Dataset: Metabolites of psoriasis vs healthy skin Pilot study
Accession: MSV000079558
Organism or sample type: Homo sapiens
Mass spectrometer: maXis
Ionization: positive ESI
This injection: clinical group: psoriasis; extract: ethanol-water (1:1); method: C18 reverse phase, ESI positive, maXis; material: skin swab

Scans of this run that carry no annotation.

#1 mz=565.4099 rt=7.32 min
strong (>30%): 87.0450 119.0831 133.0827 140.0705 145.1004 168.0320 173.0946 177.1167 181.1021 210.1090 213.0933 236.1311 239.0821 247.3003 255.0823 267.7453 274.1392 276.0582 291.1692 295.2199 311.2254 311.2675 313.2910 355.7484 361.1947 369.0959 377.2140 423.7198 425.3090 455.3056 493.3419 548.3883 548.8912 557.3947 563.3577 563.4149

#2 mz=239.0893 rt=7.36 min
strong (>30%): 239.0895
medium (5-30%): 192.0935 207.1914

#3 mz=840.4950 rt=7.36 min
strong (>30%): 105.0834 115.0801 119.0310 145.0645 161.0982 167.1055 175.1485 223.1573 239.0938 257.2299 291.1997 293.1025 293.2148 307.1216 323.1921 339.2365 350.2504 369.2257 421.3741 433.2665 451.3353 464.2955 465.3356 467.3112 473.2827 479.2597 495.3440 553.2965 653.4565 741.4619 747.5968 801.4704 803.4188 807.5544 837.5141 840.5010

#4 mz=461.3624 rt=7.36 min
strong (>30%): 86.0943 95.0538 109.1011 125.1125 151.1512 153.0923 184.1162 189.0446 189.1239 193.0978 197.0516 199.1388 205.1875 229.1934 253.1840 276.1407 283.2588 291.2743 303.0659 353.7376 356.8402 387.1080 395.0808 399.3216 403.3225 409.3172 409.3534 416.3900 421.1007 427.3530 441.3271 443.3926 444.3524 445.3581 459.2836 461.3646

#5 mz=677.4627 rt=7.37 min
strong (>30%): 133.0987 147.0948 165.1300 169.1237 177.0876 193.0950 193.1199 201.1730 211.1476 217.1578 219.1956 222.1132 233.1499 250.1501 279.2115 285.0247 289.1813 299.2091 302.0597 331.2760 346.0071 347.2173 351.3301 355.2235 377.3567 388.2471 391.3438 411.3186 419.3199 435.3252 441.3480 453.3309 501.8069 581.6418 610.8573 643.4131

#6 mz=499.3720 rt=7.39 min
strong (>30%): 109.1009 133.0894 134.0866 151.1413 165.0838 170.1229 172.1175 177.1167 183.1085 193.1583 211.1329 214.1506 224.1440 227.1330 244.1525 287.1831 299.1743 315.1794 355.2980 359.3037 394.2036 425.3535 462.3950 468.9629 479.4113 480.4101 481.2688 481.3561 481.4195 482.3757 490.8583 493.3408 493.8402 496.3128 496.3561 497.3595

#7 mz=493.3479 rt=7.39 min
strong (>30%): 94.9083 113.0608 139.0768 147.1814 162.9097 165.1630 181.1259 196.0452 210.1202 219.1012 226.1695 257.3125 259.1622 292.2349 306.2648 461.2971 479.3893 493.3484
medium (5-30%): 169.0796 169.1028 173.1178 185.0045 193.0865 211.1358 233.1572 239.1432 247.2343 283.1714 369.2864 371.3215 379.2819 391.0523 392.2680 461.3611 475.3256 491.3493

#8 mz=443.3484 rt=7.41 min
strong (>30%): 443.3506
medium (5-30%): 135.0829 135.1199 137.1331 141.0885 143.1100 157.1061 173.0943 175.1088 177.1085 183.1112 188.1299 192.1870 197.1295 201.1185 207.1254 211.1156 211.1444 216.1480 223.1422 227.9008 243.1657 247.2093 257.1180 263.2408 311.2943 312.1480 327.2284 343.2941 361.7271 385.2949 404.2128 407.3333 425.2961 425.3449 425.3822

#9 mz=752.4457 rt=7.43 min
strong (>30%): 752.4456
medium (5-30%): 117.0698 117.0934 120.0700 125.1080 130.0953 140.0822 177.1219 180.1189 193.0701 209.0728 221.0915 229.1332 239.0984 249.1826 261.1505 289.1373 295.1412 316.1510 321.2009 335.2717 337.2365 373.2666 379.3210 388.2235 389.2269 405.2731 449.3566 529.3209 637.3561 683.8608 725.4129 733.4235 749.4587 750.4479 750.4991

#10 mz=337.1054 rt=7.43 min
strong (>30%): 327.8619 337.1049
medium (5-30%): 89.0765 107.0797 111.1162 159.0208 177.0135 197.1520 280.1091 292.2522

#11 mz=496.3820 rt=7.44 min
strong (>30%): 89.0559 89.0690 99.0785 124.9857 133.0849 153.1103 168.0319 173.1390 203.1282 209.0843 213.1106 218.1138 228.1592 245.1198 271.2338 283.1732 285.1757 291.2064 295.1617 333.2001 345.9959 357.9752 385.2016 421.3536 444.3140 460.3971 476.3886 479.3263 493.3516 494.3524 494.5743 496.3786
medium (5-30%): 137.0937 458.2923 463.8758 479.3611

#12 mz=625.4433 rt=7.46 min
strong (>30%): 109.0658 123.1192 135.1154 140.0681 149.1349 152.1108 172.1020 177.1082 186.1340 187.1116 197.0934 197.1292 201.1243 229.1571 235.1545 252.1285 255.1711 284.8703 292.2148 311.1959 329.2420 338.2544 343.2318 357.2458 437.3413 439.3201 456.2900 495.0165 510.3126 515.1066 622.0663 622.3674 622.4067 623.4113 623.4542 625.4373

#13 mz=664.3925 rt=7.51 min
strong (>30%): 103.0822 130.1045 133.0851 135.0832 188.1711 189.1623 193.1642 195.0948 221.0820 226.0474 227.1307 238.1426 238.2316 239.0929 247.1410 297.1703 299.2231 321.1834 323.2674 327.2747 403.3109 411.3028 412.1782 441.2315 455.3653 456.3542 509.3661 519.2709 522.4559 568.3192 652.8118 657.4167 662.2935 662.3572 662.4177 662.4557

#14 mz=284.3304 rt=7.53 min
strong (>30%): 284.3303
medium (5-30%): 130.0977 140.1600 148.9403 152.1526 157.0940 239.1437 243.1786 248.0920 259.8961

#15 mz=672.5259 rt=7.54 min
strong (>30%): 672.5234
medium (5-30%): 85.0993 107.0840 133.0893 137.1312 140.0663 143.1032 155.1764 156.1090 157.0866 175.1119 177.1619 185.0970 189.1575 192.1076 207.1746 213.1237 223.1458 233.2383 239.1316 247.1724 249.1862 265.0752 283.1588 287.0728 329.3003 414.2151 415.2677 448.2792 465.3523 471.3738 532.3035 622.4046 653.4356 655.5193 657.4561

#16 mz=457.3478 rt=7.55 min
strong (>30%): 107.0861 123.1128 133.1035 135.1225 139.1124 145.1054 147.1191 148.1239 149.1345 151.1539 169.1111 173.0974 181.9461 189.1078 190.1919 191.1802 203.0945 207.1689 215.1065 230.9215 233.1442 267.1995 273.0971 283.2391 293.2902 302.1465 331.0559 341.2869 354.0897 369.2912 398.3242 437.3295 439.3586 444.3608 455.1897 455.3276

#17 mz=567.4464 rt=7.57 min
strong (>30%): 89.0577 95.0850 119.0861 133.0844 133.1013 134.0940 147.0445 159.1240 177.1133 195.1385 208.2119 214.0641 227.1430 239.1563 251.0129 265.1641 266.1493 284.2607 285.3208 296.1708 299.1513 302.0154 327.2151 327.2798 339.2849 371.2283 463.2862 488.3455 533.3792 535.4089 540.1526 559.8590 565.3699 565.4421 565.8157 567.4412

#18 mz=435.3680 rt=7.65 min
strong (>30%): 215.1502 247.1692 350.2620 435.3648
medium (5-30%): 89.0598 91.0595 105.0693 114.1311 121.1006 127.1488 132.0780 171.1179 172.0137 175.1540 177.1090 177.1593 191.1060 195.1211 197.1272 199.1055 227.1757 254.1881 256.2206 260.2008 283.2558 301.1763 325.2723 330.2245 331.2259 377.3187 400.3542 401.3333 402.3336 408.3491 415.3608 421.3380

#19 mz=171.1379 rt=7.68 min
strong (>30%): 171.1351
medium (5-30%): 97.0979 135.9278 138.9787

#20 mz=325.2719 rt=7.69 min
strong (>30%): 325.2709
medium (5-30%): 81.0732 85.1048 98.9836 115.0759 159.0736 171.1334 185.1293 237.2262 240.0977 253.0704 267.0726 267.1701 273.2481 278.8864 279.7236 286.3119 290.1662 304.1539 307.2244 309.1599 311.2994
weak (<5%): 167.8723 214.8382

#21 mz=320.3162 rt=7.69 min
strong (>30%): 98.9836 107.0689 125.1037 244.0940 272.8769 278.1697 303.2907
medium (5-30%): 171.9771 192.9516 197.2304 305.7612

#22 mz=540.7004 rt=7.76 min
strong (>30%): 95.0848 97.0626 99.0449 122.0627 131.0699 134.0914 149.1319 154.0959 163.0724 163.1485 165.1275 166.0919 167.1363 174.0715 195.1039 199.1445 201.1525 221.1395 225.0441 228.1593 248.1482 252.1633 263.2686 267.1140 285.8510 298.2127 329.1808 507.3621 511.9847 515.0120 528.4113 535.0214 537.0235 537.3414 537.3908 538.3438

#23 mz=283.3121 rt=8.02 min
strong (>30%): 85.1150 125.1193 139.1369 153.1529 167.1716 181.1899 195.2087 247.2841 265.2993 283.3121
medium (5-30%): 81.0860 88.0890 97.0818 97.1173 98.1221 107.1272 109.1194 110.1193 111.0987 111.1335 115.0990 121.1222 123.1369 135.1390 139.1716 143.1398 144.1311 149.1565 157.1516 163.1805 171.1695 177.1998 196.2168 209.2225 213.2192 266.3004

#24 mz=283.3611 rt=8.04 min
strong (>30%): 84.9581 95.1157 107.1209 111.1176 115.1241 121.1379 125.1401 129.1397 138.1231 139.1585 149.1761 150.1857 163.2014 167.1992 171.2028 179.2137 181.2209 182.2287 184.9767 185.2168 196.2447 199.2324 265.2312
medium (5-30%): 153.1756 177.2268 192.2454 205.2642 216.9897 238.9495 271.0068

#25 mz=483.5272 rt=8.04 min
strong (>30%): 89.0894 133.1330 177.1779 362.3453 483.5340
medium (5-30%): 95.1177 98.1373 102.1023 107.1250 118.1389 124.1213 144.1247 166.1442 184.1205 188.1624 205.2214 217.1918 221.2157 240.2483 243.7310 251.7486 254.2248 265.2506 287.2726 296.7827 300.3247 363.9243 364.0609 370.8681 459.4603 463.5309 474.5155 480.7119 481.4183 481.4532 481.5177

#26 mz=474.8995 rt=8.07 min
strong (>30%): 133.1095 166.1158 455.4487 474.8967
medium (5-30%): 87.0600 90.0780 97.1185 111.1018 135.1318 158.0644 163.1716 178.1489 180.8311 188.1391 191.1360 210.1559 232.1681 233.1640 241.1814 262.1862 307.7325 312.9545 313.3289 344.8084 351.2577 397.3891 427.3694 427.4803 441.8839 456.4515 463.4006 463.9050 464.4001 471.9161

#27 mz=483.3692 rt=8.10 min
strong (>30%): 95.0831 189.1123 483.3704
medium (5-30%): 95.0520 97.1000 107.0882 109.1003 113.0590 125.0593 125.0943 143.1104 153.0934 171.1024 172.1024 176.9874 181.1185 193.1257 207.1003 227.1293 228.0876 228.2408 229.2811 232.0952 233.1534 237.2540 239.1470 297.1157 322.7354 427.9335 445.3673 462.2896 468.3274 480.3814 481.0872 481.3540 481.3841

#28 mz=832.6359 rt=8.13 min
strong (>30%): 227.1339 832.6292
medium (5-30%): 89.0561 90.0796 103.0783 107.0697 133.0849 149.0958 177.1128 216.9298 221.1494 223.1369 243.1882 243.2161 251.1672 287.1537 287.2043 289.1414 298.7388 354.9545 384.2471 396.2758 441.2612 450.3105 454.3652 470.3775 475.3358 505.3992 596.3627 712.2815 732.4617 762.5054 779.5789 797.4924 807.4431 829.5173

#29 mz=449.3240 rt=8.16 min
strong (>30%): 449.3231
medium (5-30%): 79.0684 103.0757 122.0628 160.1209 161.1312 165.0894 166.0845 183.0444 200.1121 207.0658 213.1661 221.1013 240.1840 241.1246 254.2007 293.0654 308.1192 312.2998 321.0624 323.2425 370.3195 380.3482 383.2499 400.7679 404.3497 412.2913 413.3496 413.3779 414.3282 415.3121 429.3322 431.2501 431.3451 447.2233 447.2990

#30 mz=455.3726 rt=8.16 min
strong (>30%): 95.0472 95.0823 105.0693 119.0832 125.0615 129.0929 133.1009 135.0393 135.0763 149.0981 155.1099 162.9964 176.1156 191.1774 193.1268 203.1653 212.1340 215.1443 227.1781 231.0997 233.2139 239.0916 263.1754 271.1982 277.1793 291.0847 295.1690 323.2675 395.3422 403.1992 418.0066 422.2688 435.0980 437.3817 439.3295 453.5008

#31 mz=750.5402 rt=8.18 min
strong (>30%): 376.2418 397.3564 427.3656 455.2591 549.3806 728.5437 747.6679 747.7223 748.5043 750.5368
medium (5-30%): 81.0677 103.0777 159.0786 167.1287 176.9925 177.1036 195.1309 215.1208 241.1646 245.1386 247.2035 249.1326 257.2173 296.0746 353.2706 388.3061 401.2574 420.2407 421.2642 433.2089 479.3068 633.4630 692.4817 710.3453 713.4885 748.4655

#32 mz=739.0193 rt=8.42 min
strong (>30%): 100.0804 124.0786 133.0865 177.1074 206.1685 218.1031 237.1681 259.1084 353.2096 355.8065 386.3696 503.0909 525.8422 708.4534 735.4868 735.9850 736.4868 736.9822 737.5032
medium (5-30%): 89.0579 112.1202 115.0781 125.1282 159.0812 161.0455 187.1119 197.1048 289.1715 311.2902 321.1657 350.1987 395.3777 454.3182 609.4340 709.4880 731.0005

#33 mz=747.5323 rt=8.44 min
strong (>30%): 89.0605 145.1342 158.0800 163.1108 166.0949 181.1306 199.1281 227.1295 229.1728 245.1372 251.1641 261.1800 267.1216 292.2733 309.2782 341.3495 352.2945 398.2253 401.3058 453.2486 463.2691 465.4024 471.2595 473.2578 536.3891 664.4346 701.1887 708.4791 709.4715 709.9761 717.4427 739.5106 741.4960 745.1816 745.5156 747.5256

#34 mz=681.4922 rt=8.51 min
strong (>30%): 191.1085 231.0632 377.8050 425.2152 678.4496 679.1126 679.4059 679.4705 681.4968
medium (5-30%): 118.0484 135.1016 140.0658 149.0955 167.1030 170.9851 177.1167 188.1438 192.1129 219.1427 267.1862 311.1833 340.2993 387.1551 399.8250 411.3590 481.4005 486.3901 553.3715 615.9534 643.4436 646.4071 646.7205 649.3926 663.4865 665.0228 675.4567

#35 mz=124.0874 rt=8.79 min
strong (>30%): 124.0875
weak (<5%): 82.9456

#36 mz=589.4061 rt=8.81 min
strong (>30%): 589.4070
medium (5-30%): 113.0590 125.0949 129.0998 144.1085 173.0974 228.1837 235.1353 263.1626 264.1892 307.1848 311.0785 317.8257 322.2641 333.1657 335.1873 347.2438 356.3265 359.1880 372.0776 374.1435 411.3596 427.3596 429.3734 465.2177 465.3421 473.7333 477.3445 517.3162 559.2332 572.3931 586.4246 586.4600 587.4042 587.4398 587.5128

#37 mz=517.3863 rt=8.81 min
strong (>30%): 101.0593 123.1194 129.0862 134.1077 147.1143 167.0724 187.9259 233.1776 253.1970 253.2477 259.1245 261.1425 261.1830 263.2465 290.8441 307.2231 349.2694 372.3730 398.7013 402.8841 412.0009 447.3454 453.8651 455.9130 493.3293 515.3716 515.3885 515.4640 517.3820
medium (5-30%): 181.1559 201.1613 247.1475 279.8767 309.8491 506.8660 514.4103

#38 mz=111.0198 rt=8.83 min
strong (>30%): 99.5128 108.5170
medium (5-30%): 109.5106

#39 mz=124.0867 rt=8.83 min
strong (>30%): 124.0870
medium (5-30%): 84.0590

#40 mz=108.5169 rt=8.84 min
strong (>30%): 108.5164
medium (5-30%): 97.6118
